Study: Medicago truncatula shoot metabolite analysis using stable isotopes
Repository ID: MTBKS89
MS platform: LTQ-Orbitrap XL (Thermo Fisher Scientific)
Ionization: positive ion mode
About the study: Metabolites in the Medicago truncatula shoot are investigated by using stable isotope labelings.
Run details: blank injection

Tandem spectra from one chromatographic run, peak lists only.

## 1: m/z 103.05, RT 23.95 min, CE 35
```
59.95 62
81.85 100
90.70 62
91.55 2
99.66 3
```

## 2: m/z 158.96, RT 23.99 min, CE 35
```
90.90 11
97.00 100
101.01 2
107.00 6
112.86 6
114.20 4
115.01 20
116.93 10
117.94 15
128.96 11
131.02 4
137.99 4
138.63 3
141.03 3
147.28 5
```

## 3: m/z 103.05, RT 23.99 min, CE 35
```
59.88 89
81.81 100
82.53 3
90.76 58
100.18 2
```

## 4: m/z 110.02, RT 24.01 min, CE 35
```
89.45 100
98.43 44
```

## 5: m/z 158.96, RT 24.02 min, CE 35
```
90.98 4
97.02 37
106.95 45
112.90 2
114.02 2
115.09 7
116.92 100
117.96 6
128.97 4
137.59 7
138.68 3
141.07 3
146.34 5
147.18 3
```

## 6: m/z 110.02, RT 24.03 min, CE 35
```
89.42 100
98.41 58
```

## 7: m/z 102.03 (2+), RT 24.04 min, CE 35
```
59.95 74
81.83 100
82.56 5
90.77 65
91.52 2
99.37 2
111.27 3
122.79 3
```

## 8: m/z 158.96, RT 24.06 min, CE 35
```
90.91 5
96.94 41
97.94 2
106.95 50
112.98 2
114.06 3
114.94 8
116.15 4
116.97 100
118.02 6
129.01 3
137.32 6
138.37 4
140.16 2
141.07 2
146.62 6
147.64 2
```

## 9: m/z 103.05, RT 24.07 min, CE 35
```
59.91 76
81.84 100
82.54 5
90.71 55
91.50 2
```

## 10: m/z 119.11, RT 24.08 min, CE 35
```
60.02 19
69.01 37
74.87 3
82.89 3
88.21 4
90.97 19
96.21 5
98.38 100
99.08 7
101.03 5
102.07 2
104.52 3
106.70 6
107.42 46
108.03 5
109.93 76
110.54 5
116.96 5
118.90 46
```

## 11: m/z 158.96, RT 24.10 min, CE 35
```
91.01 4
96.96 31
97.95 2
106.95 45
114.06 3
114.96 6
115.94 3
116.93 100
117.91 5
128.90 3
137.43 6
138.30 4
141.12 3
146.22 4
147.19 3
```

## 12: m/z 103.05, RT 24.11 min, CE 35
```
59.91 72
81.79 100
90.69 59
99.78 4
```

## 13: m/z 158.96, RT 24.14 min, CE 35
```
90.93 5
96.87 35
98.01 2
106.95 52
112.93 2
113.96 3
114.96 7
116.91 100
117.89 5
128.97 3
137.43 6
138.22 3
140.12 2
141.11 4
146.03 2
146.66 4
147.60 3
```

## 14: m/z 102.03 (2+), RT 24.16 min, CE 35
```
59.97 84
81.85 100
90.72 59
91.51 2
99.80 3
110.79 4
```

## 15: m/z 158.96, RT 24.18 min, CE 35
```
90.99 5
96.96 34
106.93 48
114.14 3
114.97 6
115.94 5
116.95 100
117.91 6
128.92 4
137.77 6
138.66 3
139.98 3
141.12 3
146.27 7
147.26 3
```

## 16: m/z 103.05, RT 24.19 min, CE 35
```
59.94 75
81.80 100
90.72 68
```

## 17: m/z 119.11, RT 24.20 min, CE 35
```
59.99 21
68.98 46
72.94 2
74.94 2
78.04 4
84.99 3
87.76 2
89.59 4
91.03 38
96.97 4
98.43 86
99.05 8
100.79 8
102.24 2
105.08 3
107.34 60
108.06 8
110.00 100
113.92 5
116.24 6
118.88 36
```

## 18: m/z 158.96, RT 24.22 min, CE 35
```
72.06 3
90.91 11
96.88 100
107.01 6
108.00 2
112.99 4
113.94 2
115.02 20
116.95 10
117.92 13
128.98 10
131.09 4
138.12 6
141.14 4
146.90 2
147.56 2
149.97 2
```

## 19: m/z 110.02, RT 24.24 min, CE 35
```
87.58 2
89.53 100
98.44 63
```

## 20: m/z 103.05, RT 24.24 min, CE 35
```
60.03 100
81.84 100
90.75 63
```

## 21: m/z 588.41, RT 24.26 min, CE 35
```
249.22 5
344.42 6
362.34 43
363.47 6
380.33 5
457.46 15
458.38 5
474.70 7
475.47 47
476.50 12
552.50 2
570.51 100
571.53 38
588.54 81
```

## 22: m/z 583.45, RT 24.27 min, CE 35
```
182.19 7
298.98 21
393.41 27
401.35 10
413.47 6
420.40 6
438.87 15
453.16 11
463.17 16
468.27 8
479.74 17
485.28 30
494.53 10
497.47 51
499.22 53
503.00 8
506.71 8
514.46 33
523.52 65
525.51 30
535.53 8
537.01 73
538.11 30
538.81 18
549.41 12
555.31 19
555.96 13
560.06 9
565.10 54
566.10 100
566.83 15
```

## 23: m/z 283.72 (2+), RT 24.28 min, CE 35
```
114.07 21
134.11 2
135.12 3
209.36 2
227.02 2
241.23 3
255.17 3
265.19 10
265.98 4
274.88 100
322.31 5
339.43 2
340.37 5
435.48 9
452.77 3
453.48 30
454.50 4
```

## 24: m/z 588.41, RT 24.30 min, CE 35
```
249.26 3
344.37 5
362.32 41
363.37 7
380.48 7
457.44 16
458.43 7
474.66 5
475.48 49
476.44 14
493.52 5
546.35 2
570.46 100
571.48 36
586.42 2
588.53 78
```

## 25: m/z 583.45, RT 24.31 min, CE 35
```
253.51 6
275.16 6
320.96 23
361.96 15
372.18 14
386.42 5
398.37 16
401.20 35
414.92 8
420.07 21
436.76 10
453.04 6
459.32 7
469.56 22
485.69 22
497.67 42
498.44 31
499.15 11
502.05 8
503.07 32
519.18 37
519.86 6
522.40 3
536.71 71
538.24 35
538.86 20
547.00 11
557.83 15
565.18 100
566.51 19
567.28 10
568.61 7
```

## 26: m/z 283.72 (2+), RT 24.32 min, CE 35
```
114.06 18
134.16 2
135.05 3
209.21 2
226.50 2
227.26 2
228.27 2
241.02 4
242.11 3
255.14 4
265.26 9
266.18 5
269.30 3
274.86 100
322.45 3
339.34 2
340.45 4
435.40 8
436.40 2
452.71 5
453.43 23
454.46 3
```

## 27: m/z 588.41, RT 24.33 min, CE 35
```
249.15 4
344.30 4
362.35 47
363.48 8
380.46 5
457.47 16
458.48 5
474.80 8
475.53 49
476.47 15
493.54 5
546.54 3
552.46 2
570.52 100
571.56 35
586.60 4
588.54 86
```

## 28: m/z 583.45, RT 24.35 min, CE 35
```
211.28 7
311.15 11
335.50 5
393.12 10
397.36 5
413.40 7
423.63 4
452.70 8
464.84 20
469.21 51
481.48 12
485.49 5
488.72 13
497.94 32
498.81 23
503.11 20
505.19 24
519.61 44
521.68 21
525.11 19
537.18 100
539.74 10
540.80 10
548.45 3
550.80 15
563.07 16
564.98 41
565.63 10
569.78 19
583.58 20
```

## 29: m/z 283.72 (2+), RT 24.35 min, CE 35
```
114.03 19
133.37 2
134.13 5
135.16 6
209.11 3
211.34 3
212.27 3
213.23 2
225.22 3
227.24 5
241.17 5
242.18 3
247.27 5
254.45 2
255.28 6
265.19 22
266.13 5
269.32 5
274.92 100
322.49 3
339.45 2
340.45 3
435.48 9
436.52 3
453.49 23
454.44 5
```

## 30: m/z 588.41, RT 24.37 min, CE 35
```
249.29 4
344.29 6
362.29 37
363.46 8
380.32 4
457.37 19
458.52 7
474.53 6
475.43 60
476.44 14
493.66 4
544.77 3
546.67 4
570.54 100
571.63 34
586.59 4
588.58 95
```
